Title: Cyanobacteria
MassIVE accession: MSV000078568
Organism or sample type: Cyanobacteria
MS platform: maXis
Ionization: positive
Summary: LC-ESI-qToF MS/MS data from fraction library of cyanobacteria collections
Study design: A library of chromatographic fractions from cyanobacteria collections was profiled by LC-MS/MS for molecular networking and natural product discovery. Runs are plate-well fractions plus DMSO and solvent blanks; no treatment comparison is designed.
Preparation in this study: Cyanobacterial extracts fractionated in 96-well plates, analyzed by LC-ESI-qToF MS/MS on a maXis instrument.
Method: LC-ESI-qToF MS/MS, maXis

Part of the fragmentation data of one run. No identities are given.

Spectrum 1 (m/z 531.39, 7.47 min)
<peak_mz>135.12 147.09 147.12 161.13 175.11 328.38 451.31 491.31 492.32 493.33 509.32 529.83 531.32 531.39</peak_mz>
<y>10 10 12 11 10 10 9 74 29 21 16 9 13 100</y>

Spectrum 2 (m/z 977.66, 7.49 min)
<peak_mz>379.26 381.28 421.27 491.31 492.32 493.33 494.33 495.34 509.32 510.33 511.34 512.34 743.97 977.65</peak_mz>
<y>20 5 5 50 17 34 10 9 100 40 27 8 8 10</y>

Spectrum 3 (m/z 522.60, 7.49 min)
<peak_mz>158.11 197.13 243.13 254.30 270.31 324.07 479.35 480.36 481.37 518.81 519.37 520.44 520.59 522.60</peak_mz>
<y>2 2 2 3 5 3 5 3 4 2 2 5 4 100</y>

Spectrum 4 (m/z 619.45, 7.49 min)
<peak_mz>97.82 161.13 184.10 203.09 217.72 343.68 465.30 509.32 522.23 527.30 553.34 554.35 616.50 619.44</peak_mz>
<y>4 3 3 4 4 4 5 6 3 4 4 5 4 100</y>

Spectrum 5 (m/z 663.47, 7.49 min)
<peak_mz>75.66 133.07 267.08 270.10 329.21 379.31 436.30 447.23 514.37 594.33 636.84 663.40 663.46 663.63</peak_mz>
<y>7 9 8 7 8 9 7 7 8 8 7 11 100 7</y>

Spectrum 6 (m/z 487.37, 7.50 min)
<peak_mz>133.10 201.18 219.17 229.15 263.18 452.25 465.30 478.54 483.22 485.10 485.39 485.48 487.36 487.51</peak_mz>
<y>6 6 6 6 7 6 6 6 6 9 6 7 100 6</y>

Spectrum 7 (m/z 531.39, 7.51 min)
<peak_mz>109.87 119.09 362.96 383.28 423.33 465.29 491.31 492.24 492.32 493.33 495.34 502.32 529.34 531.39</peak_mz>
<y>3 4 3 5 3 8 15 4 7 5 3 4 3 100</y>

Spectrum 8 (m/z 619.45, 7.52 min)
<peak_mz>137.04 177.11 208.10 273.04 419.33 457.22 473.26 509.32 521.22 552.31 553.34 559.44 617.39 619.44</peak_mz>
<y>7 5 5 5 5 5 5 11 7 12 9 5 8 100</y>

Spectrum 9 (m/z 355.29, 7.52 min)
<peak_mz>100.95 139.99 145.10 157.18 161.14 218.19 218.91 251.27 266.10 311.28 314.30 325.57 332.30 355.28</peak_mz>
<y>9 7 7 9 9 7 8 7 7 7 8 9 8 100</y>

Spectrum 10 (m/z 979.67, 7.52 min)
<peak_mz>379.26 421.27 438.77 491.31 493.33 494.33 495.34 509.32 510.33 511.33 512.34 519.32 975.69 979.66</peak_mz>
<y>8 9 6 12 66 18 14 100 15 11 9 7 7 7</y>

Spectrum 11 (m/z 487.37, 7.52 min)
<peak_mz>133.98 212.12 316.31 329.21 379.20 397.27 423.23 471.31 484.49 485.11 485.28 485.34 487.10 487.36</peak_mz>
<y>3 3 3 3 4 2 3 2 3 12 6 3 7 100</y>

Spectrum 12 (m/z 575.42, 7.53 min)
<peak_mz>189.14 195.09 264.13 277.12 422.28 465.30 480.36 509.32 510.32 531.31 532.31 533.31 573.39 575.41</peak_mz>
<y>6 5 6 6 5 5 6 11 6 12 8 6 8 100</y>

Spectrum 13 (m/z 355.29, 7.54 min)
<peak_mz>133.10 253.22 253.28 286.09 300.32 313.29 329.34 331.30 332.31 333.12 338.34 353.27 355.24 355.28</peak_mz>
<y>6 6 5 6 6 6 6 5 7 6 6 4 10 100</y>

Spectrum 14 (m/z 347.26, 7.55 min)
<peak_mz>97.76 132.09 142.09 148.09 152.99 167.59 231.14 250.74 307.20 310.18 345.24 347.18 347.26 347.31</peak_mz>
<y>5 3 4 3 3 3 3 4 4 4 4 6 100 9</y>

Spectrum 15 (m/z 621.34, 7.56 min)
<peak_mz>202.08 294.94 315.07 481.29 495.31 551.37 553.35 554.35 555.36 556.35 563.38 581.93 619.44 621.33</peak_mz>
<y>8 8 11 15 16 14 55 40 10 8 9 8 100 18</y>

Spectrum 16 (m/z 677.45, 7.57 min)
<peak_mz>113.10 189.12 306.89 348.13 381.20 447.30 472.30 491.31 567.77 592.32 675.45 677.27 677.44 677.78</peak_mz>
<y>11 9 9 8 11 9 9 10 10 10 14 9 100 8</y>

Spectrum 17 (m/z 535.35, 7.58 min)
<peak_mz>105.18 276.56 337.26 491.31 492.32 493.32 495.34 502.41 504.32 532.40 533.33 533.38 533.83 535.34</peak_mz>
<y>1 1 1 2 1 2 6 1 1 4 14 2 5 100</y>

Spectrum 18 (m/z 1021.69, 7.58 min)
<peak_mz>481.29 491.31 492.31 494.56 509.32 510.32 511.33 533.27 535.34 536.34 537.34 553.36 554.35 1021.68</peak_mz>
<y>5 7 3 3 54 23 4 3 100 38 11 7 4 12</y>

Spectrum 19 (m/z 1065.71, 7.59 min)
<peak_mz>226.95 481.29 495.30 509.33 535.34 536.35 537.33 537.37 551.31 552.32 553.35 554.35 555.35 1065.68</peak_mz>
<y>8 10 9 11 100 45 6 8 14 7 49 31 12 8</y>

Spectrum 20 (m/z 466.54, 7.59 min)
<peak_mz>115.41 133.10 144.09 155.10 181.12 205.16 223.06 227.18 270.32 300.06 361.25 395.25 397.27 466.53</peak_mz>
<y>7 7 7 7 7 7 8 7 7 8 11 7 8 100</y>

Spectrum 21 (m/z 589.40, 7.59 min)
<peak_mz>123.08 299.17 430.30 465.31 493.34 509.32 510.33 543.39 571.37 586.86 587.41 589.19 589.39 589.58</peak_mz>
<y>6 7 6 5 5 13 9 6 5 6 9 8 100 6</y>

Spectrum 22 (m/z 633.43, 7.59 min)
<peak_mz>92.98 143.09 158.96 226.95 347.25 430.91 533.31 535.34 536.34 553.35 573.08 630.36 631.42 633.42</peak_mz>
<y>11 9 13 12 10 15 9 18 19 9 9 9 15 100</y>

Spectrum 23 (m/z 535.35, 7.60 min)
<peak_mz>203.19 237.17 379.94 407.28 491.31 492.33 495.34 496.35 513.36 532.39 533.33 533.39 533.82 535.34</peak_mz>
<y>1 1 1 1 2 1 5 2 1 2 2 1 3 100</y>

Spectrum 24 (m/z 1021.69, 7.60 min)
<peak_mz>481.30 491.31 492.32 494.57 509.32 509.43 510.33 534.32 535.34 536.35 537.35 553.35 554.35 1021.67</peak_mz>
<y>11 39 10 14 42 7 8 10 100 41 24 29 11 11</y>

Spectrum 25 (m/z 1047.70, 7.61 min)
<peak_mz>226.96 493.33 514.30 520.58 523.62 534.17 535.23 535.34 536.34 537.35 578.33 631.33 784.34 1047.69</peak_mz>
<y>5 5 5 5 4 5 5 100 44 10 4 5 5 7</y>

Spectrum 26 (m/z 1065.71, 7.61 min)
<peak_mz>436.29 481.29 482.30 495.31 496.31 535.34 536.34 537.34 553.35 554.35 555.36 556.28 556.36 1065.71</peak_mz>
<y>7 29 12 7 4 100 26 9 94 28 7 4 4 6</y>

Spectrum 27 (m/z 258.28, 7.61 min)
<peak_mz>102.09 120.98 130.12 135.12 169.10 178.99 200.20 218.03 243.05 254.81 256.22 256.26 258.23 258.28</peak_mz>
<y>3 3 2 3 3 3 3 3 2 3 3 100 3 48</y>

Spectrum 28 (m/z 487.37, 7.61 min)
<peak_mz>241.16 253.20 295.29 351.27 358.15 373.72 377.28 388.86 479.34 485.29 485.35 487.15 487.36 487.71</peak_mz>
<y>5 6 9 5 5 9 7 5 5 5 9 5 100 5</y>

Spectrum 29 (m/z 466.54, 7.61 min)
<peak_mz>108.10 183.12 264.15 299.20 313.24 313.26 351.69 379.26 395.30 407.51 432.79 463.78 466.48 466.53</peak_mz>
<y>6 6 5 6 5 5 5 5 5 5 5 7 7 100</y>

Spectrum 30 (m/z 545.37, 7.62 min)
<peak_mz>81.83 188.17 200.96 205.13 207.01 258.49 325.25 399.29 500.37 511.81 535.35 542.83 545.36 545.44</peak_mz>
<y>8 7 7 9 7 8 7 7 6 7 7 7 100 17</y>
